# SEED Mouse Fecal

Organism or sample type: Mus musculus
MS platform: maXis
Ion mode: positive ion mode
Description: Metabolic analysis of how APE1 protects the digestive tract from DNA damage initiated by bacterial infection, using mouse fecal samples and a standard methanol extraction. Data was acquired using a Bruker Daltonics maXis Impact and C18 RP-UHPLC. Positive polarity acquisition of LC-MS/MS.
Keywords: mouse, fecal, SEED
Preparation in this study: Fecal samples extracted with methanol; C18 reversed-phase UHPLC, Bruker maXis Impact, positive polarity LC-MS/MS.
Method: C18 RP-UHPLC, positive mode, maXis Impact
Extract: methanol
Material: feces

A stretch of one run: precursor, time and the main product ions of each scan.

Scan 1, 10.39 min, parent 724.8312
m_z: [117.0906,175.1323,389.2471,438.2852,439.2722,447.2870,467.3047,468.2957,497.3155,505.3309,526.3346,563.3742,679.4589,721.4715]
abundance: [1.000,0.722,0.609,0.628,0.688,0.990,0.564,0.882,0.879,0.603,0.580,0.605,0.648,0.803]

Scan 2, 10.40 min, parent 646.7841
m_z: [117.0902,175.1311,313.1977,380.2434,389.2503,409.2615,438.2825,447.2903,467.3047,496.3272,505.3318,525.3439,563.3740,621.4129]
abundance: [0.430,0.320,0.314,0.480,0.635,0.563,0.636,1.000,0.471,0.394,0.614,0.326,0.624,0.695]

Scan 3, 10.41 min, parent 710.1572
m_z: [117.0904,175.1322,388.2402,389.2472,409.2640,417.2601,446.2831,447.2896,463.2830,475.3029,505.3299,563.3701,621.4138,679.4557]
abundance: [0.881,0.690,0.592,0.778,0.633,0.682,0.801,0.887,0.565,0.879,1.000,0.659,0.743,0.738]

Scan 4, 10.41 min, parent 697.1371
m_z: [117.0902,123.0408,175.1326,380.2410,389.2498,409.2663,438.2839,447.2881,453.2916,453.7900,505.3302,621.4166,679.4557,697.1332]
abundance: [0.019,0.021,0.022,0.016,0.017,0.017,0.016,0.021,0.020,0.018,0.017,0.017,0.019,1.000]

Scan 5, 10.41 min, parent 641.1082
m_z: [117.0910,123.0412,380.2426,389.2471,409.2643,438.2861,438.7856,447.2891,467.3038,467.8066,496.3233,505.3317,563.3704,621.4171]
abundance: [0.649,0.393,0.768,0.748,0.753,0.715,0.400,1.000,0.785,0.392,0.523,0.504,0.406,0.422]

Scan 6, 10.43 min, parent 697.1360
m_z: [117.0903,175.1334,389.2495,395.2447,438.2836,447.2913,453.2897,482.3094,505.3282,511.3323,563.3688,621.4149,679.4594,697.1337]
abundance: [0.018,0.016,0.018,0.015,0.016,0.020,0.021,0.015,0.018,0.017,0.016,0.015,0.017,1.000]

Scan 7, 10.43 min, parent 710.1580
m_z: [117.0901,175.1324,380.2442,388.2417,389.2473,417.2632,438.2845,446.2811,447.2903,504.3237,505.3302,562.3622,679.4562,695.4537]
abundance: [1.000,0.702,0.674,0.917,0.812,0.956,0.786,0.751,0.854,0.701,0.826,0.695,0.959,0.715]

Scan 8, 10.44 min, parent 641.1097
m_z: [123.0404,313.1961,380.2447,389.2495,409.2632,438.2850,438.7849,447.2893,467.3049,496.3266,505.3310,525.3453,563.3740,621.4136]
abundance: [0.677,0.603,0.688,0.875,1.000,0.967,0.600,0.914,0.861,0.634,0.746,0.552,0.727,0.532]

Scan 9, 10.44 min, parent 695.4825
m_z: [117.0905,175.1324,389.2486,395.2501,419.2599,424.2705,438.2865,447.2906,453.2904,482.3109,505.3311,621.4152,679.4545,691.9624]
abundance: [1.000,0.683,0.814,0.569,0.715,0.681,0.663,0.843,0.605,0.589,0.711,0.621,0.876,0.664]

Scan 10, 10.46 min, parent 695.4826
m_z: [117.0916,175.1327,380.2430,389.2512,438.2863,447.2921,453.2912,482.3098,505.3325,511.3319,563.3717,651.4291,679.4535,691.9672]
abundance: [0.740,0.713,0.687,0.682,0.716,1.000,0.786,0.813,0.805,0.771,0.838,0.726,0.836,0.978]

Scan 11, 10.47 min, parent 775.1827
m_z: [87.0441,99.0803,117.0920,123.0408,157.1221,175.1315,197.0771,237.1086,255.1203,447.2908,454.2851,483.3057,519.3329,775.1835]
abundance: [0.010,0.011,0.014,0.015,0.010,0.015,0.011,0.009,0.009,0.011,0.009,0.009,0.009,1.000]

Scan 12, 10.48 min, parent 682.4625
m_z: [117.0903,123.0416,175.1320,409.2658,431.2785,447.2891,467.3064,678.9404,679.1948,679.4545,680.4586,680.7104,680.9603,682.4604]
abundance: [0.020,0.036,0.020,0.019,0.020,0.022,0.021,0.025,0.018,0.028,0.066,0.074,0.067,1.000]

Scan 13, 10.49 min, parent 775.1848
m_z: [117.0911,123.0422,137.0569,175.1333,197.0780,255.1189,389.2497,425.2630,447.2903,461.2929,483.2999,512.3214,679.4582,775.1838]
abundance: [0.014,0.010,0.010,0.015,0.009,0.009,0.012,0.012,0.011,0.010,0.009,0.010,0.011,1.000]

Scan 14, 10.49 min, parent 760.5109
m_z: [99.0796,117.0907,123.0411,175.1319,197.0787,237.1092,255.1187,329.1553,380.2460,388.2408,447.2901,461.2862,758.9897,760.5085]
abundance: [0.012,0.018,0.011,0.010,0.009,0.009,0.009,0.010,0.009,0.009,0.010,0.010,0.010,1.000]

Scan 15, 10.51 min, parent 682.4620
m_z: [117.0907,123.0414,380.2445,438.2867,447.2922,460.2988,467.3067,505.3335,665.4413,679.4502,680.4599,680.7126,680.9618,682.4606]
abundance: [0.018,0.017,0.016,0.018,0.023,0.019,0.017,0.018,0.016,0.024,0.044,0.054,0.034,1.000]

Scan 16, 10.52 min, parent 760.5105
m_z: [117.0910,123.0432,175.1326,197.0789,255.1190,389.2520,438.2843,447.2922,461.2894,496.3297,577.3718,621.4141,737.5001,760.5092]
abundance: [0.016,0.011,0.011,0.009,0.008,0.012,0.009,0.010,0.011,0.009,0.009,0.009,0.012,1.000]

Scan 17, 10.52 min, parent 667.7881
m_z: [117.0906,123.0408,175.1328,237.1102,389.2501,409.2658,438.2876,447.2917,467.3066,496.3262,505.3338,563.3745,621.4142,667.7852]
abundance: [0.027,0.026,0.024,0.023,0.033,0.024,0.034,0.030,0.026,0.022,0.024,0.029,0.036,1.000]

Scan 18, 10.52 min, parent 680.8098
m_z: [175.1329,389.2509,409.2669,431.2777,433.2771,438.2856,447.2913,489.3214,505.3342,563.3786,621.4210,678.4429,678.6913,678.9400]
abundance: [0.670,0.773,0.655,0.823,0.653,0.788,0.834,0.592,0.675,0.584,0.612,0.774,1.000,0.635]

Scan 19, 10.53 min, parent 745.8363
m_z: [117.0906,123.0410,175.1331,233.1743,255.1201,329.1577,410.2565,431.2769,468.2988,497.3148,505.3350,737.4980,743.6110,745.8341]
abundance: [0.015,0.013,0.013,0.012,0.013,0.011,0.013,0.012,0.011,0.011,0.012,0.009,0.012,1.000]

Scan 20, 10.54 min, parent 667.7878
m_z: [117.0913,123.0420,380.2457,389.2520,409.2673,438.2871,447.2933,467.3095,467.8097,496.3264,505.3336,563.3743,621.4175,667.7868]
abundance: [0.025,0.020,0.017,0.030,0.026,0.029,0.035,0.020,0.018,0.022,0.028,0.025,0.029,1.000]

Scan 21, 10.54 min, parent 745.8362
m_z: [117.0915,123.0421,175.1334,197.0786,438.2837,439.2774,447.2928,468.2986,505.3344,526.3379,555.3622,679.4606,737.5004,745.8348]
abundance: [0.018,0.014,0.010,0.010,0.012,0.011,0.012,0.011,0.012,0.012,0.010,0.011,0.010,1.000]

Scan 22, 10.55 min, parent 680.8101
m_z: [117.0907,123.0425,389.2504,402.2588,409.2631,431.2784,433.2768,438.2849,447.2940,467.3070,496.3284,505.3365,621.4182,678.6933]
abundance: [0.655,0.706,0.657,0.699,0.700,0.763,0.678,0.807,1.000,0.694,0.676,0.905,0.736,0.732]

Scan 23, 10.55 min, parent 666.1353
m_z: [117.0915,123.0422,175.1329,380.2433,389.2512,409.2646,438.2871,447.2918,467.3082,496.3299,505.3343,525.3483,563.3752,621.4172]
abundance: [0.602,0.417,0.416,0.591,0.927,1.000,0.696,0.873,0.764,0.467,0.810,0.559,0.773,0.748]

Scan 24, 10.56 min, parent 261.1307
m_z: [95.0860,261.1307]
abundance: [0.042,1.000]

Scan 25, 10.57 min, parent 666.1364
m_z: [117.0912,186.1239,380.2453,389.2525,409.2654,438.2872,447.2936,467.3080,467.8051,496.3288,505.3362,525.3492,563.3754,621.4175]
abundance: [0.626,0.405,0.632,0.802,0.753,0.709,1.000,0.652,0.389,0.419,0.799,0.435,0.772,0.766]

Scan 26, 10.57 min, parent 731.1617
m_z: [117.0921,123.0425,175.1330,405.2474,446.2830,447.2903,504.3280,621.4211,727.9915,728.2447,728.4897,728.7452,728.9963,731.1612]
abundance: [0.018,0.016,0.013,0.012,0.015,0.015,0.013,0.014,0.026,0.028,0.029,0.019,0.013,1.000]

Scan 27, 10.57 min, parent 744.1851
m_z: [117.0901,123.0423,175.1326,389.2493,409.2686,438.2887,439.2780,468.2987,496.3239,497.3200,526.3422,737.5025,739.4833,740.4955]
abundance: [0.901,0.702,0.767,0.724,0.693,1.000,0.871,0.737,0.655,0.743,0.851,0.675,0.759,0.669]

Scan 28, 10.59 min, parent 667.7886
m_z: [117.0913,380.2460,389.2519,409.2673,438.2883,438.7887,447.2947,467.3083,496.3293,505.3378,525.3512,563.3760,621.4210,667.7883]
abundance: [0.016,0.022,0.029,0.025,0.027,0.016,0.034,0.024,0.015,0.022,0.015,0.024,0.020,1.000]

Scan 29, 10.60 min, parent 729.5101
m_z: [117.0912,389.2510,417.2654,446.2870,447.2927,467.3115,504.3261,505.3353,562.3710,563.3790,679.4619,726.2289,726.4761,727.9938]
abundance: [0.699,0.556,0.579,0.637,0.720,0.549,0.619,0.624,0.541,0.707,0.607,0.590,0.560,1.000]

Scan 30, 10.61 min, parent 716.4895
m_z: [117.0915,123.0421,137.0572,181.0835,197.0797,209.0780,389.2525,447.2916,453.2932,482.3138,667.7888,668.1227,714.9684,716.4860]
abundance: [0.025,0.025,0.018,0.015,0.022,0.019,0.016,0.020,0.018,0.018,0.019,0.016,0.027,1.000]

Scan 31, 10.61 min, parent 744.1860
m_z: [117.0915,175.1339,255.1212,410.2574,438.2883,439.2788,447.2917,467.3102,468.2991,496.3268,497.3235,526.3430,679.4615,737.5025]
abundance: [0.845,0.700,0.687,0.683,0.678,0.957,0.791,0.780,0.997,0.719,0.727,0.776,1.000,0.793]

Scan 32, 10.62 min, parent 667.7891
m_z: [117.0912,380.2464,389.2516,409.2683,409.7703,438.2879,447.2926,467.3097,496.3306,505.3353,525.3534,563.3765,621.4199,667.7886]
abundance: [0.016,0.015,0.025,0.019,0.013,0.024,0.029,0.023,0.018,0.024,0.014,0.017,0.026,1.000]

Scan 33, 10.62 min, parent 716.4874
m_z: [117.0913,123.0419,175.1347,197.0782,255.1223,389.2544,447.2920,453.2949,482.3119,511.3357,563.3781,667.7882,709.4727,716.4868]
abundance: [0.019,0.015,0.015,0.016,0.015,0.014,0.014,0.014,0.014,0.013,0.014,0.014,0.013,1.000]

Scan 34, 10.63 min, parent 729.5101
m_z: [117.0917,175.1334,388.2430,389.2536,417.2642,446.2860,447.2923,467.3060,475.3054,504.3283,505.3371,679.4597,726.4824,727.9949]
abundance: [0.630,0.521,0.549,0.655,0.579,0.520,0.728,0.765,0.805,0.642,0.612,0.922,0.521,1.000]

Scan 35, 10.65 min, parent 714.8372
m_z: [117.0914,389.2527,409.2662,419.2629,424.2742,447.2967,453.2968,467.3105,482.3160,505.3364,621.4220,667.4564,679.4639,709.4763]
abundance: [0.809,0.726,0.759,0.664,0.721,1.000,0.965,0.893,0.740,0.659,0.734,0.670,0.755,0.830]

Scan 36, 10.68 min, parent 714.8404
m_z: [117.0923,123.0434,175.1353,389.2544,395.2541,424.2767,438.2914,447.2955,453.2946,482.3199,505.3405,621.4235,679.4645,709.4795]
abundance: [0.670,0.702,0.693,0.753,0.711,0.942,0.935,0.818,1.000,0.827,0.771,0.651,0.910,0.806]

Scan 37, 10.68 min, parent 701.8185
m_z: [117.0916,123.0431,181.0843,197.0794,255.1228,329.1608,409.2690,431.2848,447.2952,467.3129,505.3368,679.4615,699.6008,701.8165]
abundance: [0.024,0.029,0.020,0.018,0.015,0.025,0.019,0.018,0.016,0.018,0.019,0.023,0.022,1.000]

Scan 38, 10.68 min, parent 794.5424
m_z: [99.0814,117.0926,157.1234,175.1349,197.0798,209.0801,403.2028,425.2663,446.2873,483.3062,541.3509,679.4646,737.5085,794.5423]
abundance: [0.009,0.014,0.010,0.009,0.011,0.009,0.009,0.011,0.010,0.011,0.010,0.010,0.011,1.000]

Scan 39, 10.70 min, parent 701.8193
m_z: [123.0434,175.1349,181.0858,255.1235,375.2401,431.2861,438.2907,447.2997,460.3057,491.3221,621.4283,679.4690,699.6101,701.8181]
abundance: [0.020,0.013,0.016,0.013,0.013,0.015,0.014,0.014,0.014,0.015,0.014,0.016,0.013,1.000]

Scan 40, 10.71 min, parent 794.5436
m_z: [99.0819,117.0925,197.0816,389.2557,409.2721,425.2637,438.2962,447.2985,483.3109,505.3413,512.3332,570.3703,679.4631,794.5438]
abundance: [0.012,0.017,0.012,0.009,0.009,0.009,0.012,0.009,0.011,0.009,0.011,0.012,0.010,1.000]

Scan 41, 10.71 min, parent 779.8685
m_z: [117.0925,137.0586,175.1346,197.0816,409.2730,432.2730,447.2990,460.3021,461.3012,533.3515,635.4210,731.1637,776.0306,779.8682]
abundance: [0.012,0.009,0.008,0.010,0.008,0.010,0.008,0.008,0.010,0.009,0.008,0.008,0.009,1.000]

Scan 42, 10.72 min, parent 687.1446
m_z: [117.0922,123.0440,255.1234,329.1617,409.2713,438.2952,447.2976,467.3146,563.3831,621.4265,679.4701,685.4449,685.5827,687.1422]
abundance: [0.025,0.028,0.024,0.035,0.033,0.029,0.035,0.025,0.023,0.023,0.024,0.026,0.025,1.000]

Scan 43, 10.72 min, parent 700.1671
m_z: [117.0934,123.0438,175.1360,181.0869,329.1619,389.2554,402.2643,409.2729,431.2846,433.2829,438.2949,460.3069,467.3128,697.6420]
abundance: [0.967,0.966,0.755,0.762,0.714,0.918,0.823,0.778,0.795,0.791,0.946,0.792,0.793,1.000]

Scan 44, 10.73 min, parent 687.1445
m_z: [117.0926,329.1620,389.2565,409.2727,438.2948,447.3018,467.3164,496.3350,505.3421,525.3583,563.3802,621.4286,679.4693,687.1431]
abundance: [0.034,0.023,0.026,0.023,0.030,0.027,0.022,0.024,0.022,0.022,0.021,0.024,0.024,1.000]

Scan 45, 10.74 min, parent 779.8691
m_z: [99.0818,117.0929,389.2596,409.2719,432.2775,447.2951,461.2939,490.3190,548.3605,577.3854,679.4713,737.5121,776.2842,779.8688]
abundance: [0.013,0.012,0.010,0.009,0.010,0.010,0.010,0.011,0.012,0.010,0.010,0.008,0.009,1.000]

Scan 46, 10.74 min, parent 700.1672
m_z: [117.0925,123.0442,175.1351,389.2579,409.2731,431.2848,438.2914,447.2982,460.3087,489.3262,491.3254,505.3393,563.3815,697.6349]
abundance: [0.722,0.722,0.886,0.833,0.848,1.000,0.748,0.955,0.814,0.881,0.743,0.814,0.954,0.953]

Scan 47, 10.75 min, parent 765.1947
m_z: [99.0820,123.0433,175.1355,255.1237,380.2512,389.2606,410.2603,438.2926,468.3057,497.3278,505.3419,563.3842,763.2544,765.1931]
abundance: [0.010,0.010,0.013,0.010,0.012,0.008,0.010,0.012,0.010,0.009,0.009,0.010,0.010,1.000]

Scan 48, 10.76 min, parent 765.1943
m_z: [99.0819,117.0930,123.0431,389.2560,409.2742,410.2619,439.2830,447.2944,467.3164,468.3042,497.3236,526.3488,762.7549,765.1936]
abundance: [0.009,0.018,0.012,0.009,0.010,0.011,0.012,0.008,0.012,0.012,0.010,0.010,0.008,1.000]

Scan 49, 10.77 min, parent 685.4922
m_z: [175.1364,380.2506,389.2563,409.2730,438.2932,447.2999,467.3155,496.3344,505.3433,563.3846,621.4266,679.4680,682.2076,682.4572]
abundance: [0.488,0.736,0.792,0.798,0.741,1.000,0.843,0.660,0.644,0.590,0.683,0.937,0.549,0.500]

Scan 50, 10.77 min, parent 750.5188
m_z: [99.0811,117.0932,123.0434,137.0604,175.1355,329.1628,409.2712,467.3157,475.3074,504.3352,701.4831,701.8193,702.1545,750.5177]
abundance: [0.011,0.015,0.015,0.011,0.011,0.013,0.012,0.013,0.012,0.011,0.013,0.020,0.011,1.000]

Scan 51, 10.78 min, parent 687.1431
m_z: [380.2504,389.2558,409.2720,438.2926,447.2979,467.3142,467.8160,496.3375,505.3412,525.3545,563.3832,621.4250,679.4668,687.1423]
abundance: [0.016,0.021,0.025,0.026,0.026,0.026,0.014,0.018,0.019,0.015,0.017,0.022,0.022,1.000]

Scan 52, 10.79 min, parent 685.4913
m_z: [117.0921,380.2508,389.2559,409.2717,438.2935,447.2993,467.3139,467.8165,496.3360,505.3439,525.3562,563.3830,621.4258,679.4672]
abundance: [0.495,0.800,0.800,1.000,0.949,0.942,0.816,0.411,0.778,0.726,0.488,0.720,0.890,0.846]

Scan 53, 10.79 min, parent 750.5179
m_z: [117.0923,329.1638,389.2549,417.2683,446.2896,475.3124,496.3346,504.3307,533.3508,562.3734,563.3819,701.8202,737.5100,750.5172]
abundance: [0.011,0.011,0.010,0.012,0.016,0.013,0.011,0.011,0.012,0.012,0.010,0.012,0.011,1.000]

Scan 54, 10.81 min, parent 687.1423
m_z: [117.0931,380.2493,389.2560,409.2701,438.2925,447.2993,467.3144,496.3354,505.3389,525.3559,563.3832,621.4259,679.4651,687.1422]
abundance: [0.012,0.020,0.021,0.021,0.023,0.026,0.025,0.018,0.019,0.013,0.015,0.016,0.019,1.000]

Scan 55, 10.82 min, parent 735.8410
m_z: [117.0938,137.0600,175.1364,395.2553,438.2916,447.2987,453.2979,467.3129,482.8221,621.4280,686.8067,687.1426,687.4780,735.8401]
abundance: [0.019,0.014,0.017,0.014,0.016,0.017,0.019,0.014,0.017,0.014,0.025,0.033,0.029,1.000]

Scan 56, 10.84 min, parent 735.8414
m_z: [117.0923,123.0433,175.1363,424.2771,438.2935,447.2971,453.2967,467.3132,482.3175,505.3417,686.8091,687.1449,687.4795,735.8401]
abundance: [0.013,0.013,0.013,0.018,0.016,0.013,0.019,0.012,0.015,0.013,0.012,0.020,0.017,1.000]

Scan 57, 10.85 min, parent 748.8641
m_z: [409.2733,438.2936,446.2903,447.2976,467.3115,475.3099,496.3349,504.3314,505.3391,533.3514,637.4206,679.4660,695.4659,737.5100]
abundance: [0.794,0.871,1.000,0.929,0.841,0.872,0.942,0.824,0.749,0.762,0.764,0.974,0.769,0.833]

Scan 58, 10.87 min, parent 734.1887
m_z: [117.0928,123.0431,175.1346,389.2534,424.2765,438.2906,447.2988,453.2943,482.3187,511.3419,540.3599,679.4657,686.8074,687.1389]
abundance: [0.803,0.964,0.740,0.709,0.790,0.769,0.740,1.000,0.941,0.919,0.742,0.714,0.848,0.750]

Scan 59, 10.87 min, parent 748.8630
m_z: [123.0436,137.0594,175.1331,197.0795,329.1613,446.2921,447.2968,467.3128,475.3080,504.3301,505.3365,533.3505,563.3810,679.4673]
abundance: [1.000,0.663,0.546,0.693,0.658,0.763,0.604,0.588,0.602,0.716,0.574,0.571,0.548,0.624]

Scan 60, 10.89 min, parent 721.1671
m_z: [117.0931,123.0431,438.2901,460.3016,496.3333,717.4944,717.7493,717.9965,718.4821,718.7322,718.9785,719.2324,719.4772,721.1647]
abundance: [0.024,0.028,0.020,0.021,0.025,0.031,0.026,0.022,0.022,0.048,0.025,0.022,0.020,1.000]

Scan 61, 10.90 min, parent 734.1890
m_z: [123.0425,175.1361,255.1227,389.2520,409.2694,424.2783,438.2936,453.2975,467.3110,482.3200,505.3403,569.3817,621.4194,679.4653]
abundance: [0.586,0.595,0.605,0.741,0.798,0.787,1.000,0.794,0.646,0.806,0.594,0.649,0.621,0.657]

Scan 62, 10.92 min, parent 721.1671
m_z: [117.0924,123.0441,197.0814,409.2714,431.2847,438.2937,447.2968,460.3042,467.3142,489.3236,496.3326,717.4954,718.7307,721.1661]
abundance: [0.017,0.018,0.016,0.019,0.015,0.016,0.017,0.015,0.017,0.016,0.015,0.017,0.022,1.000]

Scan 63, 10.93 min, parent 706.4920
m_z: [123.0431,175.1350,181.0863,197.0812,255.1247,329.1614,389.2538,409.2725,409.7730,438.2944,447.3026,467.3140,525.3557,706.4901]
abundance: [0.028,0.023,0.021,0.025,0.020,0.037,0.025,0.038,0.022,0.030,0.023,0.036,0.021,1.000]

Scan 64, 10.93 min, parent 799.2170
m_z: [99.0816,117.0930,123.0428,137.0597,175.1335,223.0964,237.1133,253.1076,271.1201,417.2661,460.3047,461.2932,797.5568,799.2158]
abundance: [0.009,0.012,0.015,0.011,0.013,0.009,0.009,0.010,0.008,0.008,0.008,0.010,0.014,1.000]

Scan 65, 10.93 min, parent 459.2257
m_z: [123.0435,137.0593,181.0865,183.0663,193.0849,195.1031,197.0814,209.0805,211.0994,237.1137,255.1251,269.1381,329.1599,457.3331]
abundance: [1.000,0.494,0.422,0.390,0.401,0.476,0.488,0.301,0.239,0.364,0.687,0.362,0.256,0.238]

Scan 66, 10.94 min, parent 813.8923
m_z: [123.0431,175.1363,177.1147,197.0820,447.2992,454.2877,467.3193,483.3035,541.8571,599.3925,679.4698,737.5043,795.5540,813.8911]
abundance: [0.017,0.014,0.009,0.015,0.013,0.010,0.011,0.011,0.009,0.011,0.011,0.009,0.009,1.000]

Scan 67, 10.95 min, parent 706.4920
m_z: [117.0928,123.0438,175.1353,329.1608,389.2583,409.2728,438.2932,447.2974,467.3142,467.8162,505.3413,621.4269,679.4712,706.4908]
abundance: [0.018,0.017,0.018,0.017,0.021,0.027,0.032,0.027,0.036,0.018,0.020,0.017,0.019,1.000]

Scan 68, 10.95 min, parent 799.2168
m_z: [99.0819,117.0924,123.0433,137.0592,175.1353,209.0801,403.2540,432.2735,461.7997,577.3842,606.4023,795.5463,797.5436,799.2165]
abundance: [0.009,0.009,0.008,0.009,0.009,0.008,0.009,0.008,0.008,0.008,0.009,0.009,0.012,1.000]

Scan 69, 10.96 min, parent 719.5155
m_z: [117.0920,402.2651,409.2742,433.2825,438.2930,447.2978,460.3084,467.3138,489.3292,491.3257,716.9935,717.2473,717.4968,717.7493]
abundance: [0.384,0.373,0.448,0.360,0.509,0.391,0.340,0.583,0.340,0.350,0.673,1.000,0.771,0.662]

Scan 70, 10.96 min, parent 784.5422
m_z: [123.0431,255.1241,381.2373,389.2558,439.2846,453.2987,468.3080,489.3270,584.3907,679.4742,735.5062,735.8451,736.1779,784.5417]
abundance: [0.016,0.012,0.010,0.010,0.012,0.011,0.011,0.010,0.010,0.009,0.013,0.017,0.010,1.000]

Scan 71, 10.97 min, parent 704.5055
m_z: [117.0932,123.0434,197.0813,329.1616,380.2529,389.2564,409.2731,438.2931,447.2995,467.3159,467.8150,505.3415,621.4247,679.4692]
abundance: [0.597,0.580,0.532,0.601,0.599,0.645,0.848,0.904,0.979,1.000,0.531,0.632,0.822,0.692]

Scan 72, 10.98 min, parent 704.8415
m_z: [117.0935,123.0433,380.2530,389.2570,409.2724,438.2966,447.3012,467.3172,496.3391,505.3416,525.3585,563.3820,621.4268,679.4711]
abundance: [0.523,0.554,0.613,0.600,0.705,1.000,0.797,0.746,0.819,0.537,0.607,0.518,0.622,0.768]

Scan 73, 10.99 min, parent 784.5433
m_z: [99.0816,117.0929,175.1370,255.1244,409.2700,410.2635,439.2842,447.3029,467.3171,468.3042,496.3337,497.3283,526.3463,784.5426]
abundance: [0.010,0.010,0.009,0.010,0.009,0.010,0.010,0.010,0.009,0.010,0.011,0.008,0.011,1.000]

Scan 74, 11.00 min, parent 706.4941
m_z: [117.0934,380.2517,389.2577,409.2740,438.2956,447.3004,467.3162,496.3368,505.3410,525.3596,554.3823,563.3857,679.4722,706.4931]
abundance: [0.015,0.017,0.019,0.022,0.024,0.021,0.027,0.020,0.022,0.016,0.015,0.016,0.020,1.000]

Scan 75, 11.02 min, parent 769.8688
m_z: [117.0924,123.0432,197.0817,255.1243,438.2964,446.2936,447.2993,467.3165,504.3349,563.3842,721.1688,753.5099,766.5131,769.8682]
abundance: [0.016,0.014,0.013,0.011,0.012,0.014,0.013,0.014,0.017,0.012,0.013,0.015,0.012,1.000]

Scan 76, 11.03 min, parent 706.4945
m_z: [380.2511,389.2579,409.2756,438.2957,447.3010,467.3170,496.3371,505.3431,525.3586,554.3806,563.3857,621.4293,679.4706,706.4946]
abundance: [0.016,0.016,0.020,0.025,0.021,0.026,0.020,0.015,0.014,0.014,0.015,0.017,0.018,1.000]

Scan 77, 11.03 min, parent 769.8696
m_z: [123.0442,175.1359,255.1265,409.2721,417.2704,446.2914,447.3058,475.3138,482.3210,496.3383,504.3340,533.3576,563.3828,769.8689]
abundance: [0.010,0.008,0.009,0.011,0.010,0.016,0.011,0.010,0.009,0.009,0.009,0.011,0.009,1.000]

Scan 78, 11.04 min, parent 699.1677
m_z: [117.0933,380.2523,389.2597,409.2732,409.7769,438.2956,447.3021,467.3170,467.8199,496.3373,505.3447,525.3619,563.3859,679.4730]
abundance: [0.562,0.757,0.667,0.998,0.458,1.000,0.635,0.895,0.500,0.825,0.510,0.600,0.470,0.510]

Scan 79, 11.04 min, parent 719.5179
m_z: [123.0454,197.0822,209.0826,211.0973,255.1250,415.2028,431.2899,438.2942,551.3329,716.9980,717.2474,717.4979,717.7477,718.0023]
abundance: [0.382,0.260,0.288,0.245,0.324,0.243,0.245,0.302,0.257,0.747,1.000,0.866,0.542,0.324]

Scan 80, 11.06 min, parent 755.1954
m_z: [117.0939,123.0451,137.0605,175.1366,389.2574,409.2738,424.2811,482.3243,706.1582,706.4918,706.8295,707.1648,753.5229,755.1945]
abundance: [0.016,0.014,0.016,0.015,0.014,0.015,0.014,0.022,0.023,0.037,0.030,0.022,0.025,1.000]

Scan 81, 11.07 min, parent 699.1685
m_z: [123.0449,175.1357,380.2536,389.2581,409.2750,438.2936,438.7982,447.3013,467.3172,496.3380,505.3441,525.3609,554.3813,563.3860]
abundance: [0.439,0.494,0.596,0.485,1.000,0.987,0.479,0.631,0.808,0.682,0.524,0.607,0.455,0.449]

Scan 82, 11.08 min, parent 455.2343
m_z: [123.0444,137.0602,163.0753,165.0560,179.0709,181.0865,193.0877,195.1023,197.0836,209.0831,223.0975,237.1155,255.1267,267.1233]
abundance: [1.000,0.483,0.274,0.329,0.359,0.639,0.505,0.475,0.464,0.833,0.281,0.278,0.431,0.483]

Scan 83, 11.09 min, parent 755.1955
m_z: [117.0937,123.0438,197.0838,395.2607,424.2794,438.2956,453.2999,511.3439,540.3683,706.1609,706.4938,706.8276,753.5182,755.1944]
abundance: [0.014,0.016,0.011,0.012,0.011,0.012,0.015,0.012,0.012,0.017,0.024,0.020,0.015,1.000]

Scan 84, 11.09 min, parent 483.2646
m_z: [121.0648,123.0445,179.0724,181.0866,193.0883,195.1045,197.0827,209.0832,223.0970,235.1357,237.1145,251.1295,295.1565,481.2575]
abundance: [0.406,1.000,0.363,0.363,0.375,0.323,0.416,0.445,0.394,0.496,0.585,0.367,0.375,0.317]

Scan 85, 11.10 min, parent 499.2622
m_z: [123.0447,137.0601,177.0935,181.0877,193.0873,197.0826,209.0814,223.0984,235.1360,237.1139,253.1114,255.1258,295.1574,497.2805]
abundance: [1.000,0.316,0.271,0.711,0.386,0.361,0.309,0.268,0.282,0.448,0.273,0.537,0.317,0.293]

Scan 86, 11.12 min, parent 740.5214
m_z: [123.0445,137.0596,175.1355,181.0883,195.1047,197.0832,209.0842,255.1287,267.1276,325.1687,329.1662,387.2101,438.2992,740.5209]
abundance: [0.030,0.029,0.017,0.027,0.016,0.032,0.028,0.022,0.017,0.015,0.016,0.017,0.022,1.000]

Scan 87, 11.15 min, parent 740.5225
m_z: [117.0949,123.0460,175.1379,197.0830,209.0847,255.1269,402.2726,409.2769,431.2896,447.3077,489.3307,518.3544,737.5175,740.5223]
abundance: [0.018,0.022,0.015,0.018,0.012,0.015,0.013,0.015,0.015,0.014,0.015,0.014,0.016,1.000]

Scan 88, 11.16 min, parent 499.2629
m_z: [123.0455,137.0604,179.0731,181.0899,195.1045,197.0830,209.0835,223.0992,237.1156,251.1330,253.1120,255.1268,295.1636,309.1747]
abundance: [1.000,0.436,0.386,0.699,0.507,0.461,0.393,0.485,0.902,0.359,0.359,0.786,0.360,0.440]

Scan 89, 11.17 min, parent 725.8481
m_z: [123.0459,329.1656,351.2338,389.2598,409.2786,438.2959,438.8023,447.3059,467.3207,496.3430,685.4549,686.4562,722.2385,725.8476]
abundance: [0.023,0.018,0.018,0.021,0.025,0.031,0.018,0.029,0.022,0.029,0.056,0.026,0.018,1.000]

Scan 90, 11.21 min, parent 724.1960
m_z: [380.2559,389.2603,409.2760,438.2996,447.3044,467.3198,496.3416,505.3477,525.3671,563.3920,621.4314,679.4778,685.4514,722.2427]
abundance: [0.518,0.521,0.719,0.647,0.578,1.000,0.667,0.412,0.520,0.448,0.467,0.570,0.821,0.491]

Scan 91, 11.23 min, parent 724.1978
m_z: [380.2574,389.2612,409.2790,438.3007,447.3050,467.3242,467.8235,496.3448,505.3466,563.3896,621.4402,679.4778,685.4543,722.2455]
abundance: [0.616,0.512,0.946,0.880,1.000,0.899,0.551,0.892,0.553,0.489,0.498,0.763,0.790,0.573]
